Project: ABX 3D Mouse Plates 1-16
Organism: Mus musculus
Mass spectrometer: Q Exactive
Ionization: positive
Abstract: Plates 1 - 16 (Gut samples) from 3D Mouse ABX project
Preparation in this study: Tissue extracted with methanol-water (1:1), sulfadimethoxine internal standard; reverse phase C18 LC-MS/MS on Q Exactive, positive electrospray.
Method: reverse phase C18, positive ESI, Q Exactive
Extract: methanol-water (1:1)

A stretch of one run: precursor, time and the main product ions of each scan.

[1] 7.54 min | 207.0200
[115.9642   100 / 133.9747   39 / 184.0018   12 / 165.9911   6 / 156.9909   6 / 116.9723   6 / 84.9600   1 / 138.9801   1 / 84.9459   1 / 207.0178   1 / 142.9747   1 / 102.9562   1 / 113.9640   1]

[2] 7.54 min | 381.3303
[381.3303   100 / 145.0430   19 / 129.0481   18 / 365.2983   4 / 132.9801   3 / 100.9248   3 / 58.9581   2]

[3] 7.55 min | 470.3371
[470.3375   100 / 321.2773   54 / 322.2805   4 / 370.3450   3 / 205.9380   3 / 70.0827   2]

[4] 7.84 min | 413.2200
[245.0322   100 / 259.0481   71 / 413.2236   62 / 231.0165   57 / 189.0060   51 / 131.0005   44 / 181.0518   38 / 157.0158   35 / 166.9855   33 / 203.0218   29 / 273.0627   28 / 195.0679   28 / 205.0009   25 / 171.0316   23 / 174.9899   23 / 356.1960   22 / 185.0113   22 / 167.0369   22]

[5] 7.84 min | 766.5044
[336.1746   100 / 339.2896   49 / 337.1814   36 / 355.1939   31 / 410.2114   25 / 354.1861   10 / 55.9349   9 / 151.9772   8 / 266.0971   8 / 252.0800   8 / 270.0912   7 / 334.1602   6 / 256.0737   6 / 576.7537   6 / 308.0657   5 / 695.9222   5 / 238.0654   5 / 236.9387   4]

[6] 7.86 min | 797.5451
[339.2215   100 / 321.2103   41 / 395.2472   32 / 441.2532   10 / 357.2365   7 / 231.0140   6 / 237.2540   6 / 295.9848   6 / 291.0772   5 / 81.9367   5]

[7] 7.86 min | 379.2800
[379.2821   100 / 246.1487   11 / 110.8999   8 / 206.0549   8 / 187.8919   7 / 95.0255   6 / 79.9188   6]

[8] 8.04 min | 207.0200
[115.9643   100 / 133.9749   41 / 184.0018   11 / 165.9912   6 / 116.9723   6 / 156.9909   6 / 142.9752   1 / 84.9459   1 / 138.9801   1 / 102.9563   1]

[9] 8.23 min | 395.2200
[331.1784   100 / 174.9900   71 / 189.0062   67 / 173.0105   54 / 116.9722   49 / 349.1899   48 / 177.0062   39 / 158.9957   38 / 116.9849   16 / 203.0217   15 / 313.1684   14 / 181.0531   13 / 195.0693   12 / 170.9956   11 / 130.9999   11 / 367.1992   10 / 157.0157   9 / 185.0113   9]

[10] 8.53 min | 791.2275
[121.0285   100 / 59.0496   26 / 409.1097   10 / 268.9159   7 / 346.2038   7 / 204.2627   6 / 65.8823   5]

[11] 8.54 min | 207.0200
[115.9643   100 / 133.9749   41 / 184.0019   12 / 165.9913   7 / 156.9910   6 / 116.9724   5 / 138.9803   2 / 142.9753   1 / 207.0180   1 / 84.9460   1 / 102.9565   1]

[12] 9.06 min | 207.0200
[115.9643   100 / 133.9749   40 / 184.0019   11 / 156.9910   6 / 165.9913   6 / 116.9723   6 / 113.9639   2 / 138.9802   2 / 142.9751   1 / 102.9565   1 / 84.9460   1 / 207.0178   1]

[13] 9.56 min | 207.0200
[115.9643   100 / 133.9749   39 / 184.0020   11 / 156.9911   7 / 165.9913   6 / 116.9725   5 / 165.1140   2 / 138.9807   1 / 102.9565   1 / 142.9755   1 / 113.9640   1 / 84.9459   1 / 74.9379   1]

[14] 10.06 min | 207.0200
[115.9643   100 / 133.9749   38 / 184.0018   12 / 156.9912   9 / 165.9914   6 / 116.9723   5 / 165.1142   3 / 124.0873   1]

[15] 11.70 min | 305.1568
[305.1569   100 / 90.9767   15 / 80.0496   5 / 154.0872   3 / 118.9987   3 / 64.9774   2]

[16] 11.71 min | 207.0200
[115.9642   100 / 133.9748   38 / 184.0019   11 / 156.9908   7 / 165.9914   6 / 116.9726   5 / 165.1135   4 / 113.9639   3 / 124.0872   3 / 166.0980   1 / 131.9746   1]

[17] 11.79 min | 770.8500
[226.9519   100 / 158.9644   51 / 90.9767   41 / 362.9287   18 / 91.9315   5 / 574.6955   4 / 237.2837   4 / 67.9963   3]

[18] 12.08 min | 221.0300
[198.0189   100 / 156.9696   12 / 154.0289   10 / 198.9283   4 / 84.9599   4 / 55.9347   2 / 113.9636   2 / 208.8828   2 / 138.9592   2 / 192.9125   1 / 199.0222   1 / 174.9841   1 / 72.9374   1 / 155.9760   1 / 128.9504   1 / 131.9746   1 / 90.9475   1 / 116.9721   1]

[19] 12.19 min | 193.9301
[135.0441   100 / 111.9684   68 / 188.9247   56 / 129.9792   36 / 193.9302   33 / 170.9736   30 / 58.0657   27 / 170.9142   17 / 142.9783   13 / 141.9700   11 / 148.9773   9 / 70.9421   9 / 82.9333   8 / 107.9601   7 / 113.9639   6 / 130.9668   4 / 169.9739   3 / 147.9572   3]
